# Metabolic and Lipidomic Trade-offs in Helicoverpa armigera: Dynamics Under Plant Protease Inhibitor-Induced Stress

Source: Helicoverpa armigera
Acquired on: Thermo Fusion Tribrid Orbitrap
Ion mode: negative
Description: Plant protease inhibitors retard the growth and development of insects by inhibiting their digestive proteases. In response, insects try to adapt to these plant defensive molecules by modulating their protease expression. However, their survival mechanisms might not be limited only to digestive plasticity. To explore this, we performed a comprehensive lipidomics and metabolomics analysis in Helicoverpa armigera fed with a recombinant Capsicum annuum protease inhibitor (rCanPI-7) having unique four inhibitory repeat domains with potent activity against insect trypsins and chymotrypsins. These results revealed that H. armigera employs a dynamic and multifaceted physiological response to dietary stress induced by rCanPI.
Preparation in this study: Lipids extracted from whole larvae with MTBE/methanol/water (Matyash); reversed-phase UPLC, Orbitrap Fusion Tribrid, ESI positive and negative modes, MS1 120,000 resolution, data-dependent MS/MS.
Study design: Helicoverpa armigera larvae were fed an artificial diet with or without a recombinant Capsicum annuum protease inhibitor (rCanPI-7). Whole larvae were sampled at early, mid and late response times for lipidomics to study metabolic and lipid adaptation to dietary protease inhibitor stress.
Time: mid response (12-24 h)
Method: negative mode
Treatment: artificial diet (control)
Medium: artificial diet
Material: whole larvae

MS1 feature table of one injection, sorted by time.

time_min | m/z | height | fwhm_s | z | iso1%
10.29 | 779.5360 | 8.4e3 | 11 | - | -
10.32 | 1010.4593 | 7.4e4 | 9 | 1 | 43
10.32 | 916.4562 | 5.8e4 | 11 | 1 | 50
10.32 | 725.4869 | 5.7e4 | 12 | 1 | 36
10.32 | 570.4748 | 4.8e4 | 7 | 1 | 38
10.32 | 864.4564 | 4.4e4 | 9 | 1 | 38
10.32 | 936.5220 | 3.3e4 | 10 | 1 | 59
10.32 | 984.4433 | 3.3e4 | 11 | 1 | 57
10.32 | 1078.4467 | 3.1e4 | 12 | 1 | 67
10.32 | 542.4357 | 2.1e4 | 9 | - | -
10.32 | 932.4441 | 1.8e4 | 14 | 1 | 70
10.32 | 1146.4325 | 1.6e4 | 11 | - | -
10.32 | 582.4749 | 1.6e4 | 15 | - | -
10.32 | 877.2170 | 1.2e4 | 9 | - | -
10.32 | 1000.4313 | 1.2e4 | 9 | - | -
10.32 | 906.4271 | 1.2e4 | 12 | - | -
10.32 | 341.1459 | 1.1e4 | 130 | - | -
10.32 | 784.5579 | 1.0e4 | 11 | - | -
10.32 | 395.3537 | 8.1e3 | 17 | - | -
10.35 | 796.4687 | 7.1e4 | 7 | 1 | 54
10.35 | 712.5328 | 4.6e4 | 21 | - | -
10.35 | 640.4807 | 4.4e4 | 7 | 1 | 36
10.35 | 587.4455 | 3.7e4 | 26 | 1 | 36
10.35 | 770.4531 | 2.9e4 | 12 | - | -
10.35 | 540.4642 | 2.8e4 | 12 | - | -
10.35 | 722.5149 | 2.3e4 | 10 | - | -
10.35 | 868.4700 | 1.8e4 | 13 | - | -
10.35 | 624.4950 | 1.6e4 | 12 | - | -
10.35 | 838.4398 | 1.5e4 | 9 | - | -
10.35 | 712.4499 | 1.3e4 | 17 | - | -
10.35 | 701.5144 | 1.0e4 | 12 | - | -
10.38 | 822.4729 | 2.8e4 | 12 | - | -
10.38 | 566.4889 | 2.0e4 | 17 | - | -
10.41 | 712.4588 | 5.5e4 | 12 | - | -
10.41 | 687.5105 | 4.9e4 | 17 | - | -
10.41 | 801.5080 | 2.0e4 | 15 | 1 | 74
10.41 | 732.5896 | 1.8e4 | 10 | - | -
10.41 | 744.5099 | 1.2e4 | 15 | - | -
10.43 | 850.5618 | 7.4e4 | 17 | 1 | 50
10.46 | 738.4414 | 1.5e4 | 17 | - | -
10.49 | 742.5471 | 2.0e4 | 9 | - | -
10.51 | 565.4854 | 3.4e4 | 28 | - | -
10.51 | 827.4773 | 1.7e4 | 16 | - | -
10.51 | 715.5668 | 1.5e4 | 12 | - | -
10.54 | 206.6413 | 7.4e4 | 20 | 2 | 13
10.54 | 766.5416 | 6.1e4 | 9 | - | -
10.54 | 621.4753 | 3.3e4 | 35 | 1 | 52
10.54 | 685.4847 | 3.2e4 | 18 | - | -
10.54 | 206.8902 | 3.1e4 | 20 | - | -
10.54 | 910.5239 | 2.8e4 | 25 | - | -
10.54 | 206.6443 | 2.5e4 | 22 | - | -
10.54 | 595.4600 | 2.1e4 | 28 | - | -
10.54 | 833.6722 | 1.8e4 | 20 | 1 | 55
10.54 | 206.8933 | 1.4e4 | 18 | - | -
10.54 | 759.5203 | 1.3e4 | 16 | - | -
10.57 | 826.6391 | 3.8e4 | 15 | 1 | 51
10.57 | 760.5621 | 2.3e4 | 15 | 1 | 36
10.57 | 956.5184 | 1.9e4 | 23 | 1 | 45
10.57 | 826.6520 | 1.8e4 | 18 | - | -
10.57 | 819.5566 | 1.7e4 | 18 | - | -
10.57 | 911.5681 | 1.6e4 | 22 | - | -
10.57 | 826.6782 | 1.1e4 | 15 | - | -
10.57 | 856.5731 | 1.0e4 | 16 | - | -
10.57 | 827.4641 | 9.2e3 | 7 | - | -
10.60 | 206.7673 | 3.9e4 | 16 | - | -
10.60 | 623.4920 | 3.3e4 | 18 | - | -
10.60 | 772.5597 | 3.2e4 | 15 | 1 | 49
10.60 | 1173.7648 | 3.1e4 | 18 | 1 | 83
10.60 | 617.4804 | 1.6e4 | 17 | - | -
10.60 | 800.5037 | 1.3e4 | 21 | - | -
10.60 | 940.5386 | 1.0e4 | 20 | - | -
10.60 | 846.5572 | 9.4e3 | 18 | - | -
10.63 | 775.5635 | 7.5e4 | 23 | 1 | 46
10.63 | 711.5001 | 5.9e4 | 20 | - | -
10.63 | 843.5502 | 4.1e4 | 25 | 1 | 35
10.63 | 826.4828 | 3.7e4 | 16 | 1 | 62
10.63 | 894.4985 | 1.5e4 | 23 | - | -
10.63 | 790.5171 | 1.5e4 | 28 | 1 | 49
10.63 | 597.4760 | 1.3e4 | 15 | - | -
10.63 | 833.6469 | 1.2e4 | 18 | - | -
10.63 | 663.4864 | 1.1e4 | 13 | - | -
10.63 | 826.4430 | 1.0e4 | 11 | - | -
10.67 | 671.4682 | 4.4e4 | 24 | 1 | 44
10.67 | 647.5162 | 1.7e4 | 18 | 1 | 38
10.67 | 773.5190 | 1.4e4 | 18 | - | -
10.67 | 911.5254 | 1.2e4 | 22 | - | -
10.67 | 735.5272 | 1.0e4 | 20 | - | -
10.67 | 686.4880 | 9.6e3 | 13 | - | -
10.67 | 827.6484 | 8.4e3 | 20 | - | -
10.70 | 861.5029 | 2.3e4 | 18 | 1 | 44
10.70 | 598.5076 | 1.3e4 | 15 | - | -
10.70 | 662.4791 | 1.2e4 | 13 | - | -
10.70 | 677.5259 | 1.1e4 | 18 | - | -
10.73 | 813.5424 | 7.1e4 | 20 | 1 | 45
10.73 | 1175.7788 | 6.6e4 | 13 | 1 | 79
10.73 | 697.4839 | 4.4e4 | 22 | 1 | 37
10.73 | 659.5427 | 1.4e4 | 11 | - | -
10.73 | 894.5934 | 1.0e4 | 15 | - | -
10.76 | 856.5346 | 5.4e4 | 15 | 1 | 48
10.76 | 771.5685 | 2.5e4 | 17 | - | -
10.76 | 845.5553 | 1.7e4 | 22 | - | -
10.76 | 891.5477 | 1.6e4 | 13 | 1 | 52
10.76 | 1024.5073 | 1.2e4 | 17 | - | -
10.76 | 911.5399 | 1.2e4 | 15 | 1 | 64
10.76 | 978.5138 | 1.1e4 | 20 | - | -
10.76 | 778.5153 | 8.2e3 | 22 | - | -
10.79 | 852.5784 | 6.3e4 | 15 | 1 | 55
10.79 | 826.6112 | 5.6e4 | 11 | - | -
10.79 | 1098.5124 | 5.2e4 | 11 | 1 | 56
10.79 | 795.4886 | 4.4e4 | 11 | 1 | 54
10.79 | 952.5089 | 3.8e4 | 13 | 1 | 46
10.79 | 647.4895 | 3.3e4 | 15 | 1 | 54
10.79 | 794.4977 | 3.3e4 | 13 | - | -
10.79 | 942.4727 | 2.7e4 | 11 | 1 | 44
10.79 | 861.5910 | 1.8e4 | 13 | - | -
10.79 | 451.3416 | 1.8e4 | 13 | - | -
10.79 | 903.5262 | 1.7e4 | 17 | 1 | 40
10.79 | 659.5482 | 1.7e4 | 13 | - | -
10.79 | 377.2738 | 1.6e4 | 13 | - | -
10.79 | 881.5290 | 1.6e4 | 17 | - | -
10.79 | 815.5102 | 1.5e4 | 17 | - | -
10.79 | 924.5192 | 1.4e4 | 20 | - | -
10.79 | 616.5175 | 1.1e4 | 15 | - | -
10.79 | 1021.4999 | 9.7e3 | 9 | 1 | 92
10.79 | 447.3855 | 8.5e3 | 13 | - | -
10.82 | 544.4517 | 7.4e4 | 11 | 1 | 36
10.82 | 997.5271 | 6.7e4 | 13 | 1 | 47
10.82 | 586.4623 | 6.6e4 | 11 | 1 | 38
10.82 | 566.4800 | 6.5e4 | 11 | 1 | 37
10.82 | 584.4911 | 4.7e4 | 9 | 1 | 33
10.82 | 550.4855 | 3.3e4 | 9 | 1 | 40
10.82 | 696.4994 | 3.1e4 | 15 | 1 | 44
10.82 | 316.9484 | 2.8e4 | 9 | - | -
10.82 | 1065.5149 | 2.7e4 | 11 | 1 | 41
10.82 | 571.4709 | 2.2e4 | 13 | 1 | 34
10.82 | 341.1096 | 2.2e4 | 15 | - | -
10.82 | 1166.5003 | 2.1e4 | 9 | 1 | 60
10.82 | 756.4818 | 2.0e4 | 11 | 1 | 42
10.82 | 863.4764 | 2.0e4 | 9 | - | -
10.82 | 664.4784 | 2.0e4 | 7 | - | -
10.82 | 848.4698 | 2.0e4 | 15 | - | -
10.82 | 752.5250 | 1.8e4 | 15 | - | -
10.82 | 384.9362 | 1.7e4 | 7 | - | -
10.82 | 361.1640 | 1.6e4 | 13 | - | -
10.82 | 919.5106 | 1.6e4 | 13 | - | -
10.82 | 762.5755 | 1.5e4 | 7 | - | -
10.82 | 248.9610 | 1.3e4 | 9 | - | -
10.82 | 937.5243 | 1.3e4 | 15 | - | -
10.82 | 717.4727 | 1.2e4 | 13 | - | -
10.82 | 668.4574 | 1.1e4 | 9 | - | -
10.82 | 455.1029 | 1.1e4 | 15 | - | -
10.82 | 625.4161 | 1.0e4 | 7 | - | -
10.82 | 1010.4608 | 9.9e3 | 7 | - | -
10.82 | 1133.5013 | 9.9e3 | 9 | - | -
10.82 | 862.4878 | 9.7e3 | 13 | - | -
10.82 | 452.9238 | 8.9e3 | 7 | - | -
10.82 | 593.4915 | 8.2e3 | 7 | - | -
10.85 | 849.5524 | 7.2e4 | 11 | - | -
10.85 | 882.5504 | 3.2e4 | 11 | 1 | 39
10.85 | 790.5001 | 2.3e4 | 11 | 1 | 46
10.85 | 769.5121 | 2.1e4 | 14 | 1 | 53
10.85 | 665.5496 | 1.8e4 | 16 | - | -
10.85 | 823.5384 | 1.2e4 | 20 | - | -
10.85 | 613.4812 | 1.1e4 | 11 | - | -
10.85 | 556.4515 | 8.7e3 | 9 | - | -
10.85 | 622.5071 | 8.5e3 | 20 | - | -
10.88 | 772.4691 | 7.2e4 | 9 | 1 | 43
10.88 | 887.5680 | 5.8e4 | 20 | 1 | 51
10.88 | 615.4777 | 2.9e4 | 13 | 1 | 31
10.88 | 986.4596 | 2.6e4 | 7 | - | -
10.88 | 840.4556 | 2.0e4 | 11 | 1 | 46
10.88 | 765.5801 | 1.8e4 | 13 | 1 | 73
10.88 | 770.5361 | 1.7e4 | 18 | - | -
10.88 | 771.5412 | 1.4e4 | 11 | - | -
10.88 | 872.5682 | 1.1e4 | 15 | - | -
10.88 | 734.5374 | 9.4e3 | 16 | - | -
10.88 | 951.2383 | 9.1e3 | 13 | 1 | 86
10.91 | 621.3074 | 4.7e4 | 13 | 1 | 33
10.91 | 605.5174 | 3.9e4 | 22 | 1 | 38
10.91 | 691.5651 | 3.0e4 | 16 | 1 | 47
10.91 | 777.5059 | 2.4e4 | 11 | - | -
10.91 | 798.4689 | 2.1e4 | 11 | - | -
10.91 | 708.8741 | 2.0e4 | 12 | - | -
10.91 | 844.4662 | 1.7e4 | 16 | - | -
10.91 | 648.3265 | 1.1e4 | 11 | - | -
10.91 | 814.4366 | 1.1e4 | 13 | - | -
10.91 | 753.5288 | 8.1e3 | 16 | - | -
10.94 | 812.5467 | 7.0e4 | 20 | 1 | 42
10.94 | 784.5523 | 4.4e4 | 14 | 1 | 43
10.94 | 750.5279 | 2.4e4 | 14 | 1 | 69
10.94 | 774.5751 | 1.5e4 | 11 | - | -
10.94 | 585.3038 | 1.2e4 | 12 | - | -
10.97 | 725.5358 | 4.3e4 | 14 | - | -
10.97 | 714.5709 | 2.4e4 | 18 | - | -
10.97 | 589.3243 | 1.1e4 | 12 | - | -
11.00 | 875.5688 | 5.8e4 | 12 | 1 | 51
11.00 | 715.5423 | 4.0e4 | 11 | - | -
11.00 | 714.5605 | 3.9e4 | 16 | - | -
11.00 | 740.5915 | 3.5e4 | 14 | 1 | 50
11.00 | 824.4873 | 3.1e4 | 12 | 1 | 43
